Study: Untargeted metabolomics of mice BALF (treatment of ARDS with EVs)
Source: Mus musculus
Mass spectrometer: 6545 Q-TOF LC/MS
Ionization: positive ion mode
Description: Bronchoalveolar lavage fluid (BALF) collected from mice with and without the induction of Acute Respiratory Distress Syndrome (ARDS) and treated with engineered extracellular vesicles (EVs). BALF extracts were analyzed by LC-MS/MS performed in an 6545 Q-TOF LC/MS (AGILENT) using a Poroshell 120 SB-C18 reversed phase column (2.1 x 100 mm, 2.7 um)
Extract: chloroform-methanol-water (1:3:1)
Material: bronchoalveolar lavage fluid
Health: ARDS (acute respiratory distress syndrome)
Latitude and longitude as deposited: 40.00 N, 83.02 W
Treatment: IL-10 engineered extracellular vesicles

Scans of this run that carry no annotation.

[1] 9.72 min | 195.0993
{"Mz": [84.959,91.051,118.947,118.975,130.946,132.975,133.003,135.075,138.990,142.950,147.001,147.939,148.958,158.978,177.031,195.099],
 "y": [9999,1111,1709,1387,437,887,358,1297,310,2306,1537,1442,2068,973,207,839]}

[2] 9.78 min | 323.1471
{"Mz": [111.004,123.043,129.027,137.053,151.067,153.052,169.937,178.887,181.086,197.971,232.949,233.065,243.040,245.075,247.867,249.110,264.898,277.092,291.999,302.880,318.662,323.146],
 "y": [770,834,933,2086,2069,2012,2685,796,2431,868,1056,950,2351,1069,2392,1218,1010,991,1163,1044,2384,9999]}

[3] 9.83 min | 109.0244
{"Mz": [76.927,79.013,84.959,92.986,100.947,100.991,101.986,109.025],
 "y": [1153,1189,145,453,1316,57,989,9999]}

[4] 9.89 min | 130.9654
{"Mz": [73.065,84.960,97.946,98.938,114.977,130.964],
 "y": [1701,9999,1116,413,1172,3913]}

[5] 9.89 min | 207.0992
{"Mz": [77.941,81.000,84.959,84.978,100.989,101.037,107.006,121.025,128.958,132.885,151.032,154.975,156.976,158.958,170.935,174.933,174.988,189.086,189.242],
 "y": [6157,4680,5634,2234,9999,427,3911,6899,4021,9052,1169,3747,4541,834,1754,363,1853,4597,987]}

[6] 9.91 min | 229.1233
{"Mz": [81.068,84.960,95.085,127.030,135.049,135.101,136.934,148.966,153.055,168.947,176.113,178.979,183.069,192.938,196.988,211.002,211.189,229.123],
 "y": [530,7851,7979,1777,9617,770,1923,979,4050,2977,6032,4615,1830,3574,7088,700,6037,9999]}

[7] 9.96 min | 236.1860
{"Mz": [51.940,64.996,84.960,102.965,128.008,136.931,141.119,141.982,145.104,161.055,164.924,168.016,172.009,172.931,173.988,174.935,190.941,192.937,217.939,217.984,218.014,218.936],
 "y": [1170,3125,9999,2484,3242,3059,5703,1318,2357,2907,3947,2180,882,1407,890,2023,834,959,3000,1442,1172,1410]}

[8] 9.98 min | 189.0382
{"Mz": [56.963,78.986,83.017,84.960,102.943,105.073,112.988,114.988,118.918,127.022,128.984,137.032,156.888,156.966,157.951,170.868,170.963,172.995],
 "y": [1031,1694,3154,9999,1048,1233,1899,226,665,3610,1000,1637,3069,4091,2561,370,1411,862]}

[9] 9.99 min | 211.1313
{"Mz": [56.965,80.946,84.960,85.030,85.062,86.976,91.052,105.033,110.075,132.009,136.111,148.905,148.963,149.013,160.110,164.940,166.935,167.086,168.892,178.975,179.959,180.999],
 "y": [3083,1787,9999,878,1691,1396,1152,2512,1362,955,2359,1623,713,1217,1698,1665,1379,1521,1009,2282,1200,1069]}

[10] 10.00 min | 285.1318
{"Mz": [57.068,61.028,84.959,123.082,135.076,148.968,163.043,188.970,189.061,192.992,193.070,207.044,211.081,220.915,234.947,249.030,253.074,266.920,267.028,267.107,267.931,285.132],
 "y": [481,768,504,736,886,776,666,717,274,1126,572,231,2734,181,673,253,274,521,200,1227,339,9999]}

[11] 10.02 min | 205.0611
{"Mz": [84.959,123.013,123.043,124.965,130.076,136.935,138.981,140.927,140.957,142.956,142.999,152.978,154.977,155.026,158.998,168.992,172.987,185.916,188.965,190.193,192.146,205.060],
 "y": [429,1586,281,2549,334,1194,1535,2334,331,417,905,1266,9999,400,2739,372,4768,865,373,277,599,1627]}

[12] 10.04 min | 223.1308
{"Mz": [78.874,130.988,163.112,163.132,179.062,191.097,204.980,205.007,223.131],
 "y": [273,125,131,469,134,66,118,701,9999]}

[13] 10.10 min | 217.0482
{"Mz": [56.965,83.081,84.959,111.043,136.986,138.972,140.998,142.986,152.907,156.888,157.034,159.032,165.960,166.996,170.936,184.862,184.962,185.956,212.171],
 "y": [5981,846,434,503,9999,2595,4633,4238,1131,1625,6845,2727,4143,4719,3318,3994,7328,4245,687]}

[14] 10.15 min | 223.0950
{"Mz": [70.980,84.082,84.960,88.951,119.008,126.999,144.960,158.961,165.017,176.106,176.997,179.081,186.965,191.104,191.160,191.958,204.955,205.206,223.097],
 "y": [1819,1180,1699,723,886,712,665,784,807,617,359,355,779,9999,862,611,1124,234,1373]}

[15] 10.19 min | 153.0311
{"Mz": [84.960,88.952,90.993,93.035,108.994,109.062,120.977,121.006,121.028,122.967,135.022,153.031],
 "y": [1280,1693,1474,174,753,1339,5068,2697,465,503,1958,9999]}

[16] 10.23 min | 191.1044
{"Mz": [84.956,117.072,127.955,158.997,159.038,159.981,172.971,173.133,174.005,174.935,174.966,191.105],
 "y": [350,507,845,246,262,681,550,261,335,673,85,9999]}

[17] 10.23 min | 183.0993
{"Mz": [57.069,81.067,84.956,88.979,93.070,103.013,108.962,112.938,118.921,118.963,119.007,123.940,125.097,132.982,133.027,136.931,137.095,147.036,148.931,150.913,150.991,156.002],
 "y": [4990,1857,5844,4497,9999,2946,8676,4004,3723,6166,3183,4912,3044,1555,2171,3740,3999,3159,3930,1943,4340,2055]}

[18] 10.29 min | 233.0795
{"Mz": [75.044,84.960,127.035,141.127,142.979,147.818,160.118,171.112,182.999,183.025,186.929,188.036,200.925,200.969,201.018,214.868,215.114,215.128,215.193,233.083],
 "y": [2455,5146,189,1407,843,917,2292,1577,4523,1946,516,2490,1066,4150,159,2810,6430,5844,316,9999]}

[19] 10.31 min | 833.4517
{"Mz": [358.216,617.179,698.112,718.662,744.576,776.308,776.445,793.713,803.950,810.444,810.828,819.916,820.040,824.146,826.214,827.658,828.762,831.199,831.322,831.711,831.842,833.452],
 "y": [416,178,145,113,469,744,210,124,484,308,232,727,119,729,265,505,305,727,158,726,834,9999]}

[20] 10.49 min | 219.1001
{"Mz": [55.051,84.962,98.976,100.113,138.022,138.044,138.975,140.987,144.931,154.972,168.891,168.989,199.180],
 "y": [4482,7157,1212,8603,9218,742,5512,9999,3203,6362,6157,9760,4511]}

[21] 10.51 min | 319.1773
{"Mz": [55.053,83.046,84.962,86.095,101.060,110.059,111.081,128.087,191.132,210.149,225.904,237.141,246.152,247.143,255.155,275.156,279.173,296.177,301.160,302.101,310.167,319.178],
 "y": [2236,1048,994,1141,2441,2345,912,918,818,1079,1097,1338,2494,7426,9999,785,1196,1322,1080,1014,1171,3735]}

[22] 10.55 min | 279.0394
{"Mz": [69.068,83.051,99.046,113.060,120.964,123.082,125.057,133.010,133.086,145.021,161.090,170.932,172.990,205.014,219.096,231.095,232.970,234.075,242.937,243.007,260.950,279.042],
 "y": [1610,1948,2264,1020,2788,1308,1622,2269,1964,1954,1310,4165,1494,1145,973,1151,2502,1041,1747,1399,1559,9999]}

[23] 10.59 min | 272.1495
{"Mz": [191.092,212.979,223.921,239.970,241.088,249.227,255.092,255.875,257.936,262.968,272.148],
 "y": [168,188,389,875,1064,321,905,168,343,713,9999]}

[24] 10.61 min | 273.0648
{"Mz": [59.068,81.067,84.960,102.039,109.063,121.034,123.044,143.026,153.025,165.058,179.906,186.923,191.035,195.103,204.905,208.888,208.919,209.042,214.913,227.058,227.131,227.877],
 "y": [1437,2929,1261,1820,1748,2192,1010,2436,1847,1283,1654,1612,1203,1099,1712,407,2081,2785,1065,9999,352,470]}

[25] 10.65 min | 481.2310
{"Mz": [233.070,259.085,277.096,303.113,321.123,348.139,361.170,365.153,370.172,383.186,392.184,414.199,436.017,436.210,436.718,458.228,458.731],
 "y": [1976,202,1142,626,250,211,202,262,409,245,224,945,209,2534,755,9999,3369]}

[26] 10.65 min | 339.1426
{"Mz": [82.980,93.069,97.105,121.062,123.040,137.059,141.014,163.077,164.080,165.049,174.072,179.104,209.080,209.112,233.041,251.090,251.124,256.943,279.118,286.981,295.159,307.232],
 "y": [2661,3188,2424,6420,4477,7563,2208,2954,2412,2844,3962,2084,9999,2641,1841,3188,3352,1791,3471,3933,1904,3784]}

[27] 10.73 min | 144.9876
{"Mz": [83.016,84.960,97.012,101.988,112.942,127.002,128.071,128.944,144.984],
 "y": [1424,9125,768,309,1351,418,539,720,9999]}

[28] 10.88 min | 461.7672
{"Mz": [67.015,69.020,87.045,89.060,89.095,90.061,133.086,144.079,166.090,175.043,177.114,185.126,210.111,222.140,255.114,261.133,331.171,350.319,355.966,411.168,420.225,426.285],
 "y": [1550,456,484,9999,204,1195,3784,1654,2780,207,2293,778,421,1008,262,448,612,949,206,305,356,209]}

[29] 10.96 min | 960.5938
{"Mz": [177.114,583.249,803.465,842.481,849.209,888.464,889.084,935.588,943.558,945.479,951.601,955.460,955.602,956.594,957.252,957.722,957.990,958.079,958.835,960.594],
 "y": [137,133,455,464,460,51,60,476,70,151,302,467,498,66,452,457,471,64,319,9999]}

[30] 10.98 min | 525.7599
{"Mz": [115.005,145.018,189.043,233.069,234.071,253.162,259.087,277.096,317.140,321.121,392.186,414.197,427.203,436.213,458.231,459.220,480.242,480.743,502.255,502.755,503.255,503.305],
 "y": [396,671,866,2016,392,273,282,1722,326,733,405,566,265,336,550,261,1614,1446,9999,6503,2012,365]}

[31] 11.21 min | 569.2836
{"Mz": [385.218,487.512,546.278,546.397,546.784,556.738,569.283],
 "y": [134,156,2851,117,1091,69,9999]}

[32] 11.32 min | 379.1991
{"Mz": [71.048,89.061,100.989,115.072,133.087,144.072,177.113,188.098,189.040,214.918,233.068,234.070,240.111,256.977,262.122,277.092,289.133,303.109,317.141,321.120,364.857,379.198],
 "y": [317,492,109,140,124,114,258,324,204,136,104,244,456,139,178,290,102,100,323,236,214,9999]}

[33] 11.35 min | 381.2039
{"Mz": [374.882,381.205],
 "y": [102,9999]}

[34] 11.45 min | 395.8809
{"Mz": [69.032,89.059,110.978,111.041,132.053,133.083,166.085,175.054,177.115,181.086,195.066,209.082,217.064,220.111,281.104,325.120,330.160,347.171,349.666,395.880],
 "y": [1402,557,2978,5034,1485,2739,1742,3215,2199,1039,2036,834,1611,2275,1326,1122,967,1301,862,9999]}

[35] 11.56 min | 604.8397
{"Mz": [182.125,604.838],
 "y": [81,9999]}

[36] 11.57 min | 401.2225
{"Mz": [87.043,196.086,248.797,263.133,278.142,351.193,351.861,369.148,396.228,396.413,401.223],
 "y": [130,53,85,111,59,66,132,56,297,53,9999]}

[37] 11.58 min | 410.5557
{"Mz": [89.060,131.029,133.054,133.084,173.067,175.054,175.796,195.061,206.120,234.070,265.164,293.165,346.830,391.004,395.210],
 "y": [9999,1329,2452,1720,2191,7660,1137,1021,3527,2391,2691,2209,2652,1837,6927]}

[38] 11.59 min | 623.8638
{"Mz": [60.080,133.085,289.159,582.050,584.449,589.736,592.102,593.345,593.848,593.910,596.846,597.986,607.847,608.657,610.427,617.422,618.041,618.135,621.759,622.173,622.300,623.864],
 "y": [225,188,177,412,423,405,168,696,656,468,192,228,172,245,406,407,409,159,425,407,366,9999]}

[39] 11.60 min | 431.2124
{"Mz": [399.886,413.249,415.201,415.876,416.213,424.212,425.195,431.213],
 "y": [125,71,188,872,790,197,104,9999]}

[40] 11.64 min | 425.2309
{"Mz": [67.016,89.057,103.022,111.044,131.069,132.055,133.086,144.078,175.057,176.080,177.116,199.094,217.037,232.116,263.108,265.165,327.085,330.900,342.001,353.148,410.211,425.230],
 "y": [411,831,95,512,342,514,408,496,548,343,446,202,104,88,175,193,204,275,175,241,97,9999]}

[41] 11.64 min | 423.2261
{"Mz": [67.016,89.059,90.062,133.088,144.077,145.019,161.063,174.074,175.054,177.114,210.110,221.138,233.064,249.118,277.094,309.163,349.836,393.884,394.210,408.887,409.217,423.225],
 "y": [385,922,108,122,145,89,149,100,108,113,76,124,95,157,184,107,73,109,84,252,211,9999]}

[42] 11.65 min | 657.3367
{"Mz": [493.493,634.333,634.601,634.834,635.328,649.517,652.879,654.695,655.445,657.336],
 "y": [105,1135,53,839,238,227,62,223,430,9999]}

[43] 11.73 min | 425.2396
{"Mz": [177.113,188.109,199.124,221.139,257.813,287.164,419.246],
 "y": [5561,5976,9999,8487,9486,3390,5335]}

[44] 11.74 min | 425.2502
{"Mz": [89.058,117.091,133.085,166.089,175.092,188.100,199.124,221.142,254.135,258.187,265.164,266.170,276.156,332.401,393.120,400.268,425.251],
 "y": [189,71,76,200,52,95,115,144,181,51,79,66,147,81,53,58,9999]}

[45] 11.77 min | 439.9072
{"Mz": [243.125,423.883,432.891,439.908],
 "y": [78,88,134,9999]}

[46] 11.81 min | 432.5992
{"Mz": [87.041,89.062,124.083,133.084,155.098,177.111,188.101,190.118,199.125,221.140,222.136,243.152,254.138,265.167,287.181,308.687,309.190,331.203,353.220,354.180,375.296,395.147],
 "y": [1520,2145,994,3769,2881,4509,1275,835,8765,7909,1448,7033,1134,9999,5620,2090,2754,4296,2603,1527,814,1116]}

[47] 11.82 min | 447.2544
{"Mz": [144.081,166.093,191.769,198.094,219.114,235.802,309.166,323.850,353.200,417.907,447.255],
 "y": [89,128,75,57,69,70,96,63,138,163,9999]}

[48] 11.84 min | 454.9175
{"Mz": [89.062,90.062,111.041,113.015,155.080,161.114,175.053,177.078,195.061,255.105,263.116,265.108,304.115,308.137,443.224,447.886,454.917],
 "y": [189,523,808,96,227,58,228,87,308,174,86,86,87,92,263,260,9999]}

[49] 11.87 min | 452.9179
{"Mz": [67.016,89.060,91.065,122.060,133.086,144.076,177.112,188.103,200.099,218.097,219.079,221.137,233.072,262.125,277.092,284.138,303.110,321.119,340.805,375.201,437.900,438.228],
 "y": [3068,9999,714,976,4946,2329,2726,931,1297,1296,759,848,1280,1012,1306,872,741,1367,646,1217,2032,809]}

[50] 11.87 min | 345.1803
{"Mz": [190.096,287.170,309.988,312.846,312.897,313.130,342.983,345.181],
 "y": [188,113,255,50,71,146,58,9999]}

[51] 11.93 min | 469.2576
{"Mz": [400.089,454.915,462.489,463.263,469.258],
 "y": [56,65,65,75,9999]}

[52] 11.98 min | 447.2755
{"Mz": [89.059,102.068,133.086,146.094,155.099,175.099,177.114,199.127,221.135,222.141,243.150,265.166,287.177,309.192,332.211,419.755,447.277],
 "y": [70,103,141,217,325,127,253,312,651,110,496,409,283,159,55,82,9999]}

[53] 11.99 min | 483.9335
{"Mz": [73.028,419.225,483.934],
 "y": [118,119,9999]}

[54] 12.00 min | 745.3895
{"Mz": [81.032,233.069,277.095,281.174,358.201,381.209,458.219,647.336,678.360,700.372,700.868,722.261,722.386,722.886,723.387,745.393],
 "y": [231,812,395,210,209,205,222,207,276,1199,459,253,9999,7118,1224,352]}

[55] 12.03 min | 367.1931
{"Mz": [177.113,219.111,221.141,348.901,352.696,361.178,362.704,367.194],
 "y": [155,61,174,71,148,142,217,9999]}

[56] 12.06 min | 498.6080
{"Mz": [466.999,483.929,484.252,486.922,491.934,492.280],
 "y": [2832,3695,3165,3126,9999,6222]}

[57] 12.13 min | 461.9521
{"Mz": [89.059,131.067,177.112,221.141,243.151,265.164,288.183,331.205,353.725,359.710,375.732,376.229,397.246,419.763,461.953],
 "y": [307,98,236,631,420,554,155,258,184,144,115,115,161,94,9999]}

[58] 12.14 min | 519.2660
{"Mz": [233.063,336.772,373.211,434.819,497.601,498.956,499.288,503.931,504.272,504.598,506.914,519.269],
 "y": [50,97,131,56,210,148,206,1048,154,220,60,9999]}

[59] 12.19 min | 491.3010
{"Mz": [73.065,89.059,102.069,133.086,162.121,177.114,221.141,235.815,243.151,265.167,266.168,287.183,309.190,375.733,382.902,441.271,491.302],
 "y": [114,54,66,127,79,408,321,97,264,203,70,186,108,53,52,61,9999]}

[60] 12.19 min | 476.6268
{"Mz": [73.063,80.052,89.060,89.079,117.090,133.090,155.099,177.110,199.127,221.139,221.882,243.152,244.152,265.167,287.177,309.696,353.221,377.212,397.255,415.251,459.289,462.722],
 "y": [1802,1880,3889,532,641,579,6486,1570,5045,5798,578,9999,1623,7170,7186,1902,2692,1279,3603,755,528,749]}

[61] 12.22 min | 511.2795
{"Mz": [133.085,243.134,254.144,265.166,295.688,331.150,343.844,348.136,444.325,458.261,477.945,491.298,494.299,496.594,498.657,498.709,504.874,505.978,506.327,508.888,511.279],
 "y": [70,68,80,75,134,88,124,69,51,115,188,229,95,170,101,225,72,431,53,66,9999]}

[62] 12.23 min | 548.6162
{"Mz": [56.963,526.953,527.283,527.327,533.282,533.614,533.954,534.268,534.483,538.253,548.616],
 "y": [70,80,191,160,2008,1049,242,101,85,161,9999]}

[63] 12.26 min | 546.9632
{"Mz": [67.016,89.061,133.084,166.091,177.113,218.095,233.070,284.134,452.228,457.899,511.266,516.936,525.953,526.287,526.367,526.623,531.275,531.610,531.948,533.618,534.616,540.604],
 "y": [1257,2240,918,594,659,622,759,942,543,577,667,852,8334,9999,599,3877,2082,699,1017,1516,870,551]}
